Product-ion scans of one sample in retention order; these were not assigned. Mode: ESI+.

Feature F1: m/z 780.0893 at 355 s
184.073 95
185.078 34
502.329 34
504.346 37
583.472 80
596.468 37
596.502 30
643.912 21
707.477 37
720.470 100

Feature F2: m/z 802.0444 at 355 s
184.074 10
219.173 6
443.246 5
500.309 4
502.330 15
503.332 9
744.572 8
799.345 3
799.557 3
802.047 100

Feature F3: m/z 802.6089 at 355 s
184.074 22
219.173 4
619.475 9
743.463 14
744.554 100

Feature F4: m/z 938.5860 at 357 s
184.074 15
744.555 100
748.562 3
938.578 35

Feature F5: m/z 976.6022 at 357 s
184.073 10
782.570 100
976.600 25

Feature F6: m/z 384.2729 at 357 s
118.923 7
136.932 4
162.947 38
184.077 6
222.019 12
262.255 16
322.250 4
369.272 5
375.268 21
384.274 100

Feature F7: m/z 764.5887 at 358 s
184.073 15
337.273 10
568.506 10
579.539 3
623.503 100
692.500 5
706.536 10

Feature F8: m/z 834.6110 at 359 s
184.073 100
185.076 14
186.078 4
689.501 84
721.488 6
721.505 4
734.504 5
776.584 30
788.575 6
831.904 4

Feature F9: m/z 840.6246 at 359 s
184.073 16
782.570 100
840.620 19

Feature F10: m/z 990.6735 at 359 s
184.072 9
527.257 5
583.328 11
619.301 6
637.267 11
693.318 10
695.478 6
782.567 5
796.579 6
990.667 100

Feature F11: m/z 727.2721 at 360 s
146.980 6
184.073 100
544.508 56
667.492 55
668.488 89

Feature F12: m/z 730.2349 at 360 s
125.001 5
184.074 100
185.076 4

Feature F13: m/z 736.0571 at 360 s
124.999 7
184.075 100
185.075 19
186.080 29
187.080 13
502.499 8
552.541 26
676.528 40
734.535 10
736.057 100

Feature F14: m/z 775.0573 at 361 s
124.997 2
184.075 29
350.178 4
502.322 3
522.523 2
550.325 22
610.923 7
754.902 6
770.572 14
775.053 100

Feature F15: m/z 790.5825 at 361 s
184.073 22
369.353 4
649.523 3
732.556 100
790.591 33

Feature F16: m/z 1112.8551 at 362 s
623.496 21
623.523 9
645.487 100
645.530 17
769.470 41
769.499 14
828.554 41

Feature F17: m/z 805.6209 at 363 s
184.073 49
622.494 2
746.480 3
787.610 2
804.015 2
805.622 100

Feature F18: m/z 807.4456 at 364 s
125.001 7
184.074 100
185.076 28
805.013 12

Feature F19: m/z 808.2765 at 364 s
125.001 6
184.073 100
185.076 18
805.010 4

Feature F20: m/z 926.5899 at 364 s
184.073 19
732.556 100
926.579 19

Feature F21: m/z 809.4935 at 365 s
125.001 4
184.074 100
185.077 31
186.078 18
807.011 4

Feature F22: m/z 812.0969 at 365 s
86.100 6
125.001 6
184.073 100
185.076 34
186.077 28
809.562 9
809.589 11

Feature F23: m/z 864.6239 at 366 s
184.073 14
540.534 4
806.570 100
864.625 13

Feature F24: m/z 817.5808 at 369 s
125.000 16
166.065 5
184.073 73
185.075 7
478.329 7
496.337 13
526.325 7
758.569 22
759.571 100
782.570 68

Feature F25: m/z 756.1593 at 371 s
125.001 5
184.073 100

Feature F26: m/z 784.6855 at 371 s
125.000 4
184.074 100
185.077 35
186.078 13
782.088 7

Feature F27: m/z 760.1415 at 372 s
125.001 6
184.074 100
185.077 16
757.163 3

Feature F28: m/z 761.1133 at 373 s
125.000 6
184.074 100
185.077 29
186.078 12

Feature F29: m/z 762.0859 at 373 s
125.000 4
184.074 100
185.077 38
186.078 27
187.081 4

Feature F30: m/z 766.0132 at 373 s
623.501 16
624.506 100

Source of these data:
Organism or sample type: Homo sapiens
Material: plasma
Method: QTOF positive mode
Project: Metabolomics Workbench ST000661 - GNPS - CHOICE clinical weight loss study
